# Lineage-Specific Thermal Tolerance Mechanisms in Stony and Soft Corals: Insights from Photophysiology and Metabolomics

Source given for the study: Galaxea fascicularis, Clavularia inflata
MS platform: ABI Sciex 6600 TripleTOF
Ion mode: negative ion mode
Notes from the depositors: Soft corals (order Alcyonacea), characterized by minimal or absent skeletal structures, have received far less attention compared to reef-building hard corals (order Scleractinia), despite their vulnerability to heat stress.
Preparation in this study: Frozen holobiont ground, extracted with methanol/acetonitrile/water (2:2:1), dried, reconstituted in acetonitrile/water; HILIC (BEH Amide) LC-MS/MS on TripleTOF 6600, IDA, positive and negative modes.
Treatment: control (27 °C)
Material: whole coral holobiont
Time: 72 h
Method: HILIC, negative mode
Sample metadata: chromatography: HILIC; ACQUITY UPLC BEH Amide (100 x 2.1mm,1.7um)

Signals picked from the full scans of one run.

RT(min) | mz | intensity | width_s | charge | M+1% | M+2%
4.50 | 203.023 | 3.6e4 | 40 | - | - | -
4.50 | 317.003 | 1.1e4 | 18 | 1 | 24 | -
4.50 | 301.026 | 1.1e4 | 15 | - | - | -
4.50 | 332.981 | 7.5e3 | 17 | - | - | -
4.50 | 814.301 | 2.6e3 | 4 | 1 | 37 | -
4.51 | 182.032 | 1.0e4 | 5 | 1 | 8 | -
4.51 | 236.992 | 8.0e3 | 27 | - | - | -
4.51 | 159.014 | 7.7e3 | 61 | 1 | 18 | -
4.51 | 139.026 | 6.9e3 | 5 | - | - | -
4.51 | 157.035 | 4.6e3 | 25 | - | - | -
4.51 | 596.376 | 2.2e3 | 5 | - | - | -
4.51 | 711.327 | 2.0e3 | 4 | 1 | 45 | -
4.54 | 61.989 | 2.7e4 | 51 | - | - | -
4.54 | 187.108 | 7.2e3 | 4 | 1 | 8 | 91
4.54 | 365.121 | 6.9e3 | 4 | 1 | 28 | 14
4.54 | 381.098 | 4.6e3 | 4 | 1 | 15 | -
4.54 | 659.371 | 2.8e3 | 3 | - | - | -
4.54 | 265.119 | 2.4e3 | 4 | 1 | 12 | -
4.54 | 441.117 | 2.2e3 | 4 | - | - | -
4.55 | 309.112 | 1.3e4 | 4 | 1 | 12 | -
4.56 | 686.959 | 4.3e3 | 3 | 2 | 98 | -
4.56 | 716.966 | 2.4e3 | 2 | 2 | 46 | -
4.57 | 319.000 | 3.5e3 | 15 | - | - | -
4.57 | 290.971 | 2.8e3 | 18 | - | - | -
4.57 | 405.177 | 2.7e3 | 3 | - | - | -
4.57 | 156.982 | 2.4e3 | 29 | - | - | -
4.58 | 815.426 | 9.2e3 | 3 | 1 | 44 | 11
4.58 | 875.448 | 7.6e3 | 3 | 1 | 41 | 10
4.60 | 174.992 | 2.4e4 | 35 | - | - | -
4.61 | 274.993 | 4.0e3 | 17 | - | - | -
4.61 | 259.013 | 6.7e3 | 13 | 1 | 15 | 22
4.61 | 691.330 | 3.3e3 | 3 | 1 | 34 | -
4.65 | 148.043 | 3.2e3 | 15 | - | - | -
4.66 | 132.981 | 2.5e3 | 55 | - | - | -
4.66 | 395.095 | 2.3e3 | 6 | - | - | -
4.67 | 241.082 | 9.1e3 | 5 | - | - | -
4.67 | 787.396 | 8.1e3 | 3 | 1 | 37 | -
4.67 | 847.416 | 4.9e3 | 3 | 1 | 31 | 9
4.67 | 413.104 | 4.3e3 | 5 | 1 | 25 | -
4.67 | 402.088 | 2.5e3 | 13 | - | - | -
4.68 | 270.098 | 1.2e4 | 4 | 1 | 16 | -
4.68 | 309.042 | 7.0e3 | 3 | - | - | -
4.68 | 236.008 | 5.3e3 | 4 | - | - | -
4.68 | 494.119 | 4.5e3 | 3 | 1 | 18 | -
4.68 | 251.986 | 4.4e3 | 3 | - | - | -
4.68 | 238.993 | 4.1e3 | 3 | - | - | -
4.68 | 505.131 | 3.5e3 | 3 | - | - | -
4.68 | 312.005 | 3.0e3 | 3 | - | - | -
4.68 | 359.192 | 2.6e3 | 6 | 1 | 15 | -
4.68 | 487.122 | 2.6e3 | 3 | - | - | -
4.68 | 393.999 | 2.1e3 | 3 | - | - | -
4.68 | 306.032 | 2.0e3 | 10 | - | - | -
4.69 | 342.074 | 8.1e3 | 7 | 1 | 9 | 15
4.69 | 331.024 | 8.0e3 | 3 | - | - | -
4.69 | 185.022 | 2.8e3 | 4 | - | - | -
4.71 | 327.122 | 3.4e3 | 4 | - | - | -
4.72 | 176.001 | 6.9e3 | 4 | - | - | -
4.72 | 79.957 | 4.9e3 | 5 | - | - | -
4.72 | 215.067 | 2.3e3 | 5 | - | - | -
4.72 | 281.996 | 2.2e3 | 4 | - | - | -
4.72 | 314.109 | 1.9e3 | 5 | 1 | 28 | -
4.73 | 232.119 | 2.2e4 | 6 | 1 | 12 | 2
4.73 | 172.097 | 5.1e3 | 5 | - | - | -
4.73 | 297.111 | 4.8e3 | 4 | - | - | -
4.73 | 385.105 | 4.2e3 | 4 | - | - | -
4.73 | 464.106 | 2.2e3 | 4 | 1 | 16 | -
4.74 | 128.035 | 3.2e4 | 3 | 1 | 5 | -
4.74 | 189.040 | 7.2e3 | 3 | - | - | -
4.74 | 242.053 | 2.9e3 | 9 | - | - | -
4.74 | 146.045 | 2.0e3 | 4 | - | - | -
4.75 | 586.318 | 2.6e4 | 3 | 1 | 30 | -
4.75 | 308.098 | 7.7e3 | 3 | 1 | 14 | -
4.75 | 568.307 | 6.0e3 | 4 | 1 | 19 | -
4.75 | 622.281 | 2.8e3 | 4 | - | - | -
4.76 | 369.119 | 1.7e4 | 7 | 1 | 11 | 5
4.76 | 181.071 | 4.1e3 | 9 | - | - | -
4.76 | 155.046 | 2.7e3 | 4 | - | - | -
4.76 | 144.066 | 2.4e3 | 5 | - | - | -
4.77 | 173.056 | 4.4e3 | 4 | - | - | -
4.78 | 663.277 | 2.3e4 | 2 | 1 | 32 | 6
4.78 | 366.108 | 1.8e4 | 7 | - | - | -
4.78 | 158.045 | 1.8e4 | 3 | 1 | 6 | -
4.78 | 368.111 | 1.5e4 | 7 | - | - | -
4.78 | 1185.662 | 3.7e3 | 3 | 1 | 80 | -
4.78 | 338.110 | 3.6e3 | 3 | - | - | -
4.78 | 407.146 | 2.4e3 | 3 | - | - | -
4.78 | 427.122 | 2.1e3 | 5 | - | - | -
4.79 | 218.103 | 2.5e4 | 6 | 1 | 11 | -
4.79 | 531.241 | 1.0e4 | 4 | 1 | 23 | -
4.79 | 300.093 | 3.6e3 | 6 | 1 | 20 | -
4.79 | 206.049 | 3.1e3 | 4 | - | - | -
4.79 | 147.030 | 2.7e3 | 6 | - | - | -
4.79 | 144.030 | 1.9e3 | 9 | - | - | -
4.80 | 515.283 | 4.6e3 | 3 | 1 | 25 | -
4.81 | 441.142 | 7.0e3 | 5 | 1 | 19 | -
4.81 | 283.029 | 6.1e3 | 16 | 1 | 15 | -
4.81 | 313.114 | 5.3e3 | 7 | - | - | -
4.81 | 316.086 | 5.1e3 | 5 | - | - | -
4.81 | 489.213 | 3.6e3 | 4 | - | - | -
4.81 | 614.350 | 2.2e3 | 4 | - | - | -
4.81 | 161.045 | 2.0e3 | 16 | - | - | -
4.82 | 295.061 | 1.9e4 | 4 | 1 | 9 | -
4.82 | 253.093 | 1.4e4 | 8 | 1 | 11 | 2
4.83 | 289.068 | 2.7e3 | 6 | - | - | -
4.84 | 245.114 | 5.7e3 | 5 | 1 | 13 | -
4.84 | 210.088 | 3.0e3 | 4 | - | - | -
4.84 | 351.080 | 2.0e3 | 4 | - | - | -
4.86 | 237.089 | 3.6e3 | 6 | - | - | -
4.86 | 215.032 | 3.1e3 | 13 | - | - | -
4.86 | 638.212 | 2.5e3 | 3 | - | - | -
4.86 | 416.214 | 2.3e3 | 9 | - | - | -
4.87 | 179.056 | 1.4e4 | 13 | - | - | -
4.87 | 258.083 | 2.2e3 | 9 | 1 | 29 | -
4.88 | 567.383 | 1.9e3 | 5 | 1 | 36 | -
4.89 | 116.071 | 1.6e4 | 8 | 1 | 7 | -
4.89 | 265.147 | 1.3e4 | 42 | 1 | 13 | -
4.89 | 180.065 | 2.7e3 | 11 | - | - | -
4.89 | 303.065 | 2.6e3 | 4 | - | - | -
4.92 | 358.197 | 2.0e3 | 3 | - | - | -
4.95 | 268.094 | 8.7e3 | 4 | 1 | 12 | -
4.95 | 367.027 | 3.7e3 | 4 | - | - | -
4.95 | 367.139 | 3.6e3 | 5 | 1 | 14 | -
4.95 | 338.127 | 2.7e3 | 4 | - | - | -
4.95 | 581.251 | 2.4e3 | 3 | - | - | -
4.97 | 586.325 | 2.1e3 | 12 | 1 | 52 | -
4.97 | 345.178 | 2.1e3 | 4 | - | - | -
4.98 | 429.135 | 2.0e4 | 6 | 1 | 15 | -
4.98 | 295.118 | 1.2e4 | 5 | 1 | 14 | -
4.98 | 430.229 | 2.9e3 | 4 | - | - | -
4.99 | 405.198 | 4.3e3 | 4 | 1 | 23 | -
4.99 | 456.293 | 3.5e3 | 6 | - | - | -
5.00 | 158.045 | 2.2e3 | 5 | - | - | -
5.00 | 173.056 | 2.1e3 | 4 | - | - | -
5.02 | 351.095 | 2.0e3 | 2 | - | - | -
5.04 | 449.202 | 4.4e3 | 3 | - | - | -
5.05 | 116.930 | 5.9e3 | 51 | - | - | -
5.05 | 372.213 | 1.9e3 | 4 | - | - | -
5.06 | 193.071 | 1.3e4 | 4 | 1 | 6 | -
5.06 | 114.056 | 6.7e3 | 7 | 1 | 4 | -
5.06 | 244.093 | 3.7e3 | 3 | - | - | -
5.06 | 297.045 | 2.5e3 | 5 | - | - | -
5.06 | 878.528 | 2.3e3 | 4 | - | - | -
5.06 | 283.117 | 2.2e3 | 4 | - | - | -
5.06 | 301.151 | 1.9e3 | 3 | - | - | -
5.07 | 612.371 | 3.1e4 | 4 | - | - | -
5.07 | 353.989 | 1.2e4 | 4 | 1 | 10 | -
5.07 | 648.346 | 5.4e3 | 5 | 1 | 43 | 44
5.07 | 412.137 | 2.6e3 | 6 | 1 | 28 | -
5.09 | 613.359 | 3.4e4 | 3 | 1 | 26 | -
5.10 | 624.195 | 3.4e3 | 4 | 1 | 27 | -
5.11 | 304.033 | 9.2e3 | 3 | 1 | 8 | -
5.11 | 194.905 | 4.9e3 | 18 | - | - | -
5.11 | 642.180 | 2.9e3 | 3 | - | - | -
5.12 | 336.060 | 2.1e3 | 3 | - | - | -
5.13 | 158.082 | 8.1e3 | 4 | 1 | 7 | -
5.14 | 154.947 | 2.1e3 | 14 | - | - | -
5.15 | 468.109 | 3.5e3 | 3 | - | - | -
5.16 | 245.150 | 9.9e3 | 4 | 1 | 10 | -
5.16 | 200.092 | 4.2e3 | 4 | - | - | -
5.16 | 319.187 | 4.1e3 | 4 | 1 | 9 | -
5.16 | 667.139 | 3.5e3 | 3 | - | - | -
5.16 | 259.166 | 2.8e3 | 4 | - | - | -
5.16 | 321.166 | 2.2e3 | 4 | - | - | -
5.16 | 813.411 | 1.9e3 | 4 | 1 | 50 | -
5.17 | 679.305 | 1.8e4 | 5 | 1 | 36 | -
5.17 | 879.564 | 9.0e3 | 2 | 1 | 45 | -
5.17 | 691.363 | 8.1e3 | 2 | 1 | 29 | -
5.17 | 316.088 | 6.7e3 | 3 | - | - | -
5.17 | 289.068 | 4.2e3 | 6 | - | - | -
5.17 | 446.224 | 3.9e3 | 2 | - | - | -
5.17 | 416.214 | 3.3e3 | 6 | - | - | -
5.17 | 500.269 | 2.9e3 | 3 | 1 | 31 | -
5.17 | 638.424 | 2.6e3 | 3 | - | - | -
5.17 | 557.364 | 2.5e3 | 3 | - | - | -
5.17 | 664.340 | 2.0e3 | 2 | - | - | -
5.17 | 493.206 | 1.9e3 | 3 | - | - | -
5.18 | 476.235 | 1.5e4 | 4 | 1 | 22 | -
5.18 | 515.177 | 9.0e3 | 4 | 1 | 16 | -
5.18 | 313.113 | 7.7e3 | 6 | 1 | 15 | -
5.18 | 612.401 | 7.5e3 | 4 | - | - | -
5.18 | 441.142 | 5.9e3 | 3 | 1 | 12 | -
5.18 | 458.225 | 4.1e3 | 4 | - | - | -
5.18 | 668.318 | 3.6e3 | 5 | - | - | -
5.18 | 487.249 | 2.6e3 | 7 | 1 | 28 | -
5.18 | 506.227 | 2.2e3 | 4 | - | - | -
5.18 | 372.190 | 2.2e3 | 6 | - | - | -
5.18 | 544.276 | 1.9e3 | 5 | - | - | -
5.19 | 628.366 | 1.3e4 | 4 | - | - | -
5.19 | 315.130 | 1.2e4 | 3 | 1 | 13 | -
5.20 | 514.261 | 1.4e4 | 4 | 1 | 26 | 9
5.20 | 167.020 | 4.6e3 | 3 | - | - | -
5.20 | 300.156 | 3.1e3 | 6 | - | - | -
5.20 | 260.107 | 2.9e3 | 5 | - | - | -
5.20 | 554.294 | 2.8e3 | 4 | - | - | -
5.20 | 443.241 | 2.6e3 | 6 | - | - | -
5.20 | 160.097 | 2.3e3 | 4 | - | - | -
5.20 | 331.162 | 2.0e3 | 4 | - | - | -
5.21 | 211.029 | 9.9e3 | 5 | 1 | 8 | -
5.21 | 183.077 | 5.6e3 | 4 | - | - | -
5.21 | 229.082 | 4.1e3 | 6 | - | - | -
